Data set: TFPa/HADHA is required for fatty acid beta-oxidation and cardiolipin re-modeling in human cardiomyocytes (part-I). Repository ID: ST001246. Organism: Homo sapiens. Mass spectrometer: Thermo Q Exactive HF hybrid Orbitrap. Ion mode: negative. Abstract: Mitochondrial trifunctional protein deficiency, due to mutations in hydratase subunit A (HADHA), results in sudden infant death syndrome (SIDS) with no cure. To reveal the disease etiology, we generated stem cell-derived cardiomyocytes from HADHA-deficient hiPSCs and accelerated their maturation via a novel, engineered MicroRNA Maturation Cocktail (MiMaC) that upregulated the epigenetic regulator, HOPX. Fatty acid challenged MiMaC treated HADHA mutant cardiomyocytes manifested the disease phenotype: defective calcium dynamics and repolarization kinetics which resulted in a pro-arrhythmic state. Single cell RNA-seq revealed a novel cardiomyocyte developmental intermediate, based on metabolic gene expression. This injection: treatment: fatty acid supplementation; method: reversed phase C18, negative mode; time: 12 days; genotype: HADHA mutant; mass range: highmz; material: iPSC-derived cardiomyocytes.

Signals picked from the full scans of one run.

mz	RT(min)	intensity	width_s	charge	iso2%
1679.2514	6.68	2.2e4	5	-	-
1622.2566	6.68	2.3e4	3	-	-
1593.2700	6.69	1.3e5	4	1	56
1675.2747	6.69	3.4e4	3	1	67
1652.2352	6.69	2.8e4	7	-	-
1678.2498	6.69	2.6e4	5	-	-
1596.2737	6.70	2.5e4	2	-	-
1562.1897	6.70	4.1e4	3	1	61
1584.1698	6.70	3.0e4	3	1	51
1353.8634	6.70	2.7e4	4	-	-
1212.8228	6.74	3.5e4	4	1	-
1586.2717	6.76	3.7e4	4	-	-
1568.1626	6.76	3.4e4	3	1	-
1548.1912	6.76	2.6e4	4	-	-
1587.2786	6.77	6.7e4	4	1	30
1546.1817	6.77	4.9e4	3	1	-
1528.1717	6.77	2.2e4	3	1	54
1658.1571	6.77	2.1e4	2	1	-
1606.2560	6.78	4.2e4	3	1	-
1427.1291	6.79	6.3e4	4	1	64
1642.1290	6.79	5.2e4	5	-	-
1647.1545	6.79	3.4e4	4	1	-
1499.1747	6.79	2.3e4	3	1	-
1598.3011	6.79	6.2e4	3	-	-
1644.1382	6.79	5.2e4	5	-	-
1622.2594	6.79	3.2e4	2	-	-
1571.1477	6.79	2.8e4	5	-	-
1462.2211	6.79	2.4e4	3	1	40
1680.2706	6.79	2.3e4	5	1	-
1349.9005	6.79	2.3e4	4	1	-
1653.2567	6.79	2.2e4	4	1	-
1543.2251	6.79	2.2e4	4	1	21
1595.1770	6.79	2.1e4	3	-	-
1572.1860	6.79	2.4e4	5	-	-
1677.2886	6.80	6.3e4	4	1	51
1653.1458	6.80	3.6e4	4	1	-
1624.1633	6.80	2.7e4	4	-	-
1289.8774	6.80	2.4e4	5	-	-
1643.1320	6.80	5.1e4	5	-	-
1463.9611	6.80	4.1e4	13	-	-
1672.2699	6.80	1.8e5	4	1	62
1608.2756	6.80	1.5e5	5	1	50
1569.2696	6.80	1.3e5	4	1	50
1423.9065	6.80	1.2e5	4	1	42
1602.1789	6.80	1.1e5	4	1	-
1666.1710	6.80	1.0e5	4	1	74
1660.1562	6.80	6.9e4	4	1	64
1649.2601	6.80	6.6e4	5	1	70
1409.8888	6.80	5.0e4	4	1	49
1585.2684	6.80	5.0e4	6	-	-
1659.2640	6.80	4.5e4	4	1	20
1645.1474	6.80	3.9e4	5	-	-
1754.2709	6.80	3.3e4	4	1	-
1664.2688	6.80	3.2e4	4	1	-
1366.1597	6.80	3.2e4	4	1	59
1541.2140	6.80	2.9e4	4	1	-
1570.1530	6.80	2.8e4	6	-	-
1505.0982	6.80	2.7e4	5	-	-
1573.1972	6.80	2.7e4	3	1	38
1455.0775	6.80	2.6e4	3	1	43
1279.9059	6.80	2.4e4	4	-	-
1613.2963	6.80	2.4e4	3	-	-
1742.1517	6.80	2.2e4	5	1	90
1741.2599	6.80	2.2e4	3	1	-
1540.1626	6.80	2.2e4	4	-	-
1491.8905	6.80	2.1e4	3	1	-
1683.3870	6.80	2.5e4	3	1	62
1618.3348	6.82	5.3e4	4	1	-
1658.2591	6.82	4.0e4	4	-	-
1588.1928	6.83	1.2e5	4	1	-
1400.1791	6.83	9.5e4	3	1	49
1604.1886	6.83	8.1e4	5	-	-
1616.2811	6.83	6.2e4	4	1	-
1557.2521	6.83	5.9e4	4	1	-
1630.2036	6.83	3.4e4	4	1	-
1392.1756	6.83	3.1e4	3	1	48
1426.8917	6.83	2.3e4	5	1	-
1628.3032	6.83	2.1e4	3	1	-
1646.2592	6.83	8.9e4	3	1	105
1633.2618	6.83	5.1e4	3	1	-
1610.1813	6.84	3.7e4	4	1	70
1479.8941	6.84	1.7e5	4	-	-
1605.1960	6.84	7.5e4	3	-	-
1481.9065	6.84	5.6e4	4	-	-
1403.8707	6.84	4.9e4	3	1	-
1378.8490	6.84	3.9e4	4	-	-
1626.1765	6.84	3.8e4	3	1	-
1622.2066	6.84	3.1e4	3	1	-
1435.8420	6.85	2.4e4	4	-	-
1480.8965	6.85	1.3e5	4	-	-
1451.8618	6.85	1.2e5	4	1	39
1402.8680	6.85	1.1e5	5	-	-
1396.8283	6.85	5.9e4	4	-	-
1441.8391	6.85	4.4e4	4	-	-
1487.8605	6.85	4.2e4	4	1	-
1459.8370	6.85	2.7e4	4	-	-
1497.8546	6.85	2.4e4	4	1	74
1624.2171	6.85	2.4e4	1	-	-
1628.1869	6.85	2.2e4	4	-	-
1455.8508	6.86	1.0e5	3	1	72
1359.8480	6.86	8.5e4	4	1	-
1482.8701	6.86	4.4e4	4	1	39
1501.8763	6.86	4.6e4	3	1	34
1395.8260	6.86	7.2e4	3	-	-
1458.8422	6.86	5.0e4	3	-	-
1442.8421	6.86	3.6e4	4	1	46
1436.8443	6.87	2.2e4	4	-	-
1431.8018	6.87	2.8e4	3	1	-
1477.8271	6.87	2.1e4	3	-	-
1426.1991	6.88	2.4e4	3	1	-
1581.2715	6.88	2.1e4	3	-	-
1428.2133	6.91	3.3e4	3	1	-
1221.8326	7.00	2.3e4	5	1	-
1220.8302	7.00	3.3e4	5	-	-
1262.8000	7.03	1.3e5	4	1	30
1279.7848	7.03	2.5e4	4	1	31
1274.7506	7.03	2.2e4	3	1	-
1366.7859	7.03	2.1e4	4	1	33
1298.7982	7.03	5.3e4	4	1	24
1358.8228	7.03	3.3e4	4	1	29
1202.7788	7.03	2.7e4	3	1	27
1255.7586	7.03	2.4e4	4	1	43
1276.8165	7.04	1.7e5	4	1	29
1252.7731	7.04	6.1e4	4	1	57
1284.7804	7.04	3.5e4	4	1	27
1344.8055	7.04	3.5e4	4	1	30
1228.7272	7.04	2.1e4	4	1	96
1216.7943	7.04	1.0e5	4	1	-
1239.2823	7.04	8.1e4	3	1	65
1264.3018	7.04	7.2e4	3	-	-
1269.2996	7.04	2.2e4	3	1	-
1265.3026	7.05	8.5e4	3	1	74
1237.2832	7.05	5.2e4	3	1	-
1251.3107	7.05	3.1e4	3	-	-
1247.3121	7.05	5.0e4	3	1	-
1268.3003	7.05	4.0e4	3	-	-
1892.3878	7.05	3.8e4	3	-	-
1894.3951	7.06	2.8e4	3	1	15
1893.3916	7.06	4.3e4	3	-	-
1510.1574	7.07	3.5e4	4	-	-
1538.1802	7.07	5.8e4	4	1	-
1339.8839	7.07	3.4e4	5	1	33
1488.1765	7.07	4.0e4	3	1	49
1511.1605	7.07	3.3e4	3	1	-
1537.1766	7.08	1.1e5	3	-	-
1595.1355	7.08	2.7e4	4	-	-
1517.2002	7.08	2.5e4	4	-	-
1514.1916	7.08	1.2e5	4	1	50
1536.1732	7.08	1.1e5	4	-	-
1594.1325	7.08	2.6e4	4	-	-
1465.9758	7.09	2.3e4	13	-	-
1596.1379	7.09	2.2e4	4	-	-
1590.2209	7.11	4.9e4	3	1	54
1612.2057	7.11	4.1e4	3	1	55
1540.2048	7.11	3.1e4	4	1	45
1422.2257	7.11	3.0e4	3	1	-
1562.1882	7.11	2.7e4	4	1	76
1571.2853	7.21	5.8e4	3	1	-
1679.2921	7.21	3.3e4	4	-	-
1656.2718	7.21	2.9e4	5	1	46
1848.4504	7.21	2.2e4	3	1	29
1782.4074	7.21	2.2e4	3	1	73
1700.4007	7.21	3.9e4	3	1	69
1598.3038	7.22	1.8e5	4	-	-
1714.4175	7.22	6.5e4	3	1	64
1854.3908	7.22	2.8e4	4	-	-
1680.3026	7.22	3.6e4	4	1	-
1655.2717	7.22	2.8e4	5	-	-
1603.2370	7.22	2.4e4	5	-	-
1704.3801	7.22	2.3e4	3	-	-
1597.3000	7.23	1.9e5	4	-	-
1770.4058	7.23	1.5e5	4	1	80
1758.3933	7.23	1.5e5	4	1	23
1599.3072	7.23	1.0e5	4	1	15
1774.3849	7.23	6.9e4	4	1	39
1838.3938	7.23	6.3e4	4	1	76
1746.3639	7.23	6.1e4	4	1	99
1717.3888	7.23	5.0e4	4	1	63
1824.3694	7.23	4.7e4	4	1	-
1623.3165	7.23	3.7e4	8	1	-
1855.3828	7.23	3.5e4	4	-	-
1604.2416	7.23	2.9e4	5	-	-
1786.3787	7.23	2.8e4	4	1	74
1852.4060	7.23	2.7e4	4	1	-
1800.4113	7.23	2.3e4	4	1	-
1732.4287	7.23	2.2e4	4	-	-
1664.3567	7.23	1.8e5	4	1	92
1743.3786	7.23	7.7e4	4	-	-
1750.3460	7.23	4.1e4	5	1	40
1713.3734	7.23	3.3e4	4	-	-
1832.3662	7.23	3.2e4	4	-	-
1792.3918	7.23	2.8e4	4	1	-
1628.3800	7.24	4.5e4	4	1	-
1710.3868	7.24	4.4e4	4	-	-
1694.3877	7.24	3.1e4	4	-	-
1557.3064	7.24	2.7e4	4	-	-
1779.3767	7.24	2.2e4	4	-	-
1846.3876	7.24	2.2e4	4	-	-
1696.3682	7.24	2.1e4	4	1	-
1744.3876	7.24	5.1e4	4	1	-
